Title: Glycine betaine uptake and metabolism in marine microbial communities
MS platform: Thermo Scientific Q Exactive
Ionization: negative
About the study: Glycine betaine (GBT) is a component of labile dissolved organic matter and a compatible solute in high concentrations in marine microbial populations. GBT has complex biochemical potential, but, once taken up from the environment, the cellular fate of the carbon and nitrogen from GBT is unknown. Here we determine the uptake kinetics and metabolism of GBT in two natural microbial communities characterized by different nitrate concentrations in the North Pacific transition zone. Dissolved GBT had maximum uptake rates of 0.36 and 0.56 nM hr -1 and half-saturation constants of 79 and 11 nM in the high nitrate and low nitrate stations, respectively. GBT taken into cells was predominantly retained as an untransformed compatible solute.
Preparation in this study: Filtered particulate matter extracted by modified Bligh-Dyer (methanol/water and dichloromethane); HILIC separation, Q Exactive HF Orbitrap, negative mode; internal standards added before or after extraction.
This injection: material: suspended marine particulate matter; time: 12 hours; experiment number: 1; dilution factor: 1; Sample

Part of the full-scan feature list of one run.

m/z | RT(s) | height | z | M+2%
210.078 | 984 | 2.3e5 | - | -
135.055 | 984 | 2.2e5 | - | -
174.066 | 984 | 2.2e5 | - | -
164.046 | 984 | 2.2e5 | - | -
161.082 | 984 | 2.1e5 | - | -
188.057 | 984 | 2.0e5 | - | -
133.059 | 984 | 1.9e5 | - | -
89.023 | 984 | 1.3e5 | - | -
101.023 | 984 | 1.1e5 | - | -
152.046 | 985 | 2.2e5 | - | -
339.904 | 985 | 2.1e5 | - | -
256.911 | 985 | 1.9e5 | - | -
82.029 | 986 | 9.6e5 | - | -
123.055 | 986 | 7.4e5 | - | -
124.050 | 986 | 6.9e5 | - | -
107.024 | 986 | 6.4e5 | - | -
110.035 | 986 | 4.9e5 | - | -
74.023 | 986 | 4.4e5 | - | -
202.073 | 986 | 3.7e5 | - | -
67.029 | 986 | 2.5e5 | - | -
150.030 | 986 | 2.1e5 | - | -
213.088 | 986 | 1.9e5 | - | -
138.030 | 986 | 1.8e5 | - | -
60.973 | 986 | 1.7e5 | - | -
61.010 | 986 | 1.4e5 | - | -
72.992 | 986 | 1.3e5 | - | -
237.089 | 986 | 1.3e5 | - | -
129.029 | 986 | 1.3e5 | - | -
101.034 | 986 | 1.2e5 | - | -
214.933 | 987 | 1.4e5 | - | -
60.869 | 988 | 6.3e5 | - | -
112.998 | 989 | 1.6e5 | - | -
123.901 | 990 | 1.4e5 | - | -
95.024 | 991 | 6.5e5 | - | -
111.019 | 991 | 3.0e5 | - | -
137.035 | 991 | 2.9e5 | - | -
96.008 | 991 | 2.9e5 | - | -
134.071 | 991 | 2.7e5 | - | -
166.061 | 991 | 2.4e5 | - | -
96.055 | 991 | 2.4e5 | - | -
94.003 | 991 | 2.4e5 | - | -
94.029 | 991 | 1.6e5 | - | -
76.969 | 992 | 1.1e5 | - | -
61.036 | 994 | 3.6e5 | - | -
61.998 | 994 | 2.3e5 | - | -
61.004 | 994 | 2.1e5 | - | -
138.019 | 994 | 1.3e5 | - | -
61.016 | 995 | 6.7e5 | - | -
162.959 | 995 | 1.4e5 | - | -
89.023 | 998 | 1.1e5 | - | -
100.984 | 1000 | 3.8e5 | - | -
61.004 | 1000 | 2.6e5 | - | -
60.978 | 1000 | 1.9e5 | - | -
265.910 | 1000 | 1.5e5 | - | -
114.935 | 1001 | 1.6e5 | - | -
61.009 | 1001 | 1.5e5 | - | -
72.992 | 1004 | 2.0e5 | - | -
108.038 | 1004 | 1.5e5 | - | -
60.869 | 1005 | 7.5e5 | - | -
94.992 | 1005 | 1.1e5 | - | -
88.003 | 1006 | 1.6e5 | - | -
123.901 | 1006 | 1.3e5 | - | -
100.003 | 1007 | 1.3e5 | - | -
132.983 | 1008 | 3.3e5 | - | -
60.957 | 1008 | 2.5e5 | - | -
157.011 | 1009 | 1.2e5 | - | -
141.000 | 1009 | 9.5e4 | - | -
131.035 | 1010 | 9.2e5 | - | -
148.051 | 1010 | 9.1e5 | - | -
136.050 | 1010 | 8.8e5 | - | -
163.062 | 1010 | 8.1e5 | - | -
122.035 | 1010 | 7.7e5 | - | -
121.051 | 1010 | 7.1e5 | - | -
171.067 | 1010 | 6.6e5 | - | -
159.067 | 1010 | 6.4e5 | - | -
108.019 | 1010 | 4.8e5 | - | -
125.034 | 1010 | 3.2e5 | - | -
161.046 | 1010 | 3.0e5 | - | -
173.046 | 1010 | 2.9e5 | - | -
164.046 | 1010 | 2.5e5 | - | -
134.071 | 1010 | 2.2e5 | - | -
216.089 | 1010 | 2.2e5 | - | -
135.055 | 1010 | 2.1e5 | - | -
184.062 | 1010 | 1.9e5 | - | -
138.030 | 1010 | 1.9e5 | - | -
191.093 | 1010 | 1.6e5 | - | -
204.088 | 1010 | 1.0e5 | - | -
134.035 | 1011 | 9.1e5 | - | -
130.040 | 1011 | 7.0e5 | - | -
65.997 | 1011 | 4.8e5 | - | -
198.078 | 1011 | 3.9e5 | - | -
152.046 | 1011 | 2.2e5 | - | -
210.078 | 1011 | 2.1e5 | - | -
113.034 | 1011 | 2.1e5 | - | -
96.055 | 1011 | 2.0e5 | - | -
123.019 | 1011 | 2.0e5 | - | -
150.030 | 1011 | 2.0e5 | - | -
139.050 | 1011 | 2.0e5 | - | -
119.024 | 1011 | 1.9e5 | - | -
228.089 | 1011 | 1.8e5 | - | -
185.082 | 1011 | 1.6e5 | - | -
120.019 | 1011 | 1.4e5 | - | -
89.013 | 1011 | 1.2e5 | - | -
135.030 | 1011 | 1.1e5 | - | -
244.903 | 1013 | 1.4e5 | - | -
201.077 | 1014 | 2.6e5 | - | -
158.046 | 1014 | 1.4e5 | - | -
164.082 | 1014 | 1.0e5 | - | -
105.935 | 1015 | 1.4e5 | - | -
140.045 | 1016 | 2.5e5 | - | -
133.059 | 1016 | 1.3e5 | - | -
146.054 | 1016 | 1.2e5 | - | -
100.003 | 1017 | 1.2e5 | - | -
123.901 | 1018 | 1.2e5 | - | -
346.876 | 1018 | 8.9e4 | - | -
272.924 | 1019 | 1.4e5 | - | -
171.138 | 1021 | 1.4e5 | - | -
86.023 | 1022 | 5.6e5 | - | -
124.050 | 1022 | 5.4e5 | - | -
61.017 | 1022 | 3.8e5 | - | -
137.035 | 1022 | 3.5e5 | - | -
84.019 | 1022 | 2.6e5 | - | -
101.060 | 1022 | 2.6e5 | - | -
214.081 | 1022 | 2.0e5 | - | -
135.066 | 1022 | 1.2e5 | - | -
61.004 | 1023 | 2.7e5 | - | -
61.010 | 1023 | 2.0e5 | - | -
116.933 | 1023 | 1.1e5 | - | -
190.974 | 1024 | 1.4e5 | - | -
118.040 | 1025 | 1.0e6 | - | -
157.051 | 1025 | 9.0e5 | - | -
171.067 | 1025 | 8.9e5 | - | -
130.040 | 1025 | 8.1e5 | - | -
147.067 | 1025 | 4.8e5 | - | -
162.066 | 1025 | 4.3e5 | - | -
187.062 | 1025 | 3.7e5 | - | -
160.051 | 1025 | 3.5e5 | - | -
133.040 | 1025 | 3.1e5 | - | -
173.082 | 1025 | 2.9e5 | - | -
119.024 | 1025 | 2.8e5 | - | -
216.088 | 1025 | 2.6e5 | - | -
166.061 | 1025 | 2.5e5 | - | -
146.035 | 1025 | 2.5e5 | - | -
116.024 | 1025 | 2.4e5 | - | -
183.067 | 1025 | 2.4e5 | - | -
227.803 | 1025 | 2.2e5 | - | -
135.055 | 1025 | 2.2e5 | - | -
164.046 | 1025 | 2.1e5 | - | -
210.078 | 1025 | 2.0e5 | - | -
61.037 | 1025 | 1.9e5 | - | -
191.057 | 1025 | 1.8e5 | - | -
89.013 | 1025 | 1.7e5 | - | -
222.914 | 1025 | 1.6e5 | - | -
188.057 | 1025 | 1.6e5 | - | -
174.066 | 1025 | 1.6e5 | - | -
123.019 | 1025 | 1.3e5 | - | -
253.902 | 1025 | 1.1e5 | - | -
163.062 | 1026 | 8.6e5 | - | -
122.035 | 1026 | 8.2e5 | - | -
120.056 | 1026 | 7.3e5 | - | -
60.869 | 1026 | 6.6e5 | - | -
76.003 | 1026 | 4.1e5 | - | -
121.040 | 1026 | 3.6e5 | - | -
96.008 | 1026 | 1.7e5 | - | -
225.089 | 1026 | 1.1e5 | - | -
128.034 | 1026 | 8.1e4 | - | -
265.910 | 1030 | 1.7e5 | - | -
60.978 | 1031 | 2.5e5 | - | -
80.010 | 1032 | 1.6e5 | - | -
141.000 | 1032 | 1.0e5 | - | -
272.924 | 1033 | 1.5e5 | - | -
164.082 | 1033 | 9.1e4 | - | -
61.027 | 1035 | 3.0e5 | - | -
214.933 | 1035 | 1.6e5 | - | -
203.928 | 1035 | 1.3e5 | - | -
88.039 | 1035 | 9.2e4 | - | -
61.001 | 1036 | 9.5e5 | - | -
61.017 | 1037 | 4.8e5 | - | -
94.992 | 1038 | 1.2e5 | - | -
101.023 | 1039 | 1.3e5 | - | -
60.957 | 1040 | 2.7e5 | - | -
61.017 | 1044 | 7.8e5 | - | -
339.904 | 1044 | 2.0e5 | - | -
171.138 | 1045 | 1.3e5 | - | -
61.017 | 1046 | 5.6e5 | - | -
60.957 | 1046 | 3.1e5 | - | -
118.040 | 1047 | 1.0e6 | - | -
159.067 | 1047 | 9.3e5 | - | -
82.029 | 1047 | 9.3e5 | - | -
150.066 | 1047 | 9.3e5 | - | -
162.066 | 1047 | 8.9e5 | - | -
186.078 | 1047 | 8.7e5 | - | -
175.062 | 1047 | 8.6e5 | - | -
90.009 | 1047 | 8.4e5 | - | -
105.045 | 1047 | 8.3e5 | - | -
124.050 | 1047 | 7.9e5 | - | -
108.019 | 1047 | 7.5e5 | - | -
95.024 | 1047 | 7.3e5 | - | -
123.055 | 1047 | 7.1e5 | - | -
189.077 | 1047 | 7.1e5 | - | -
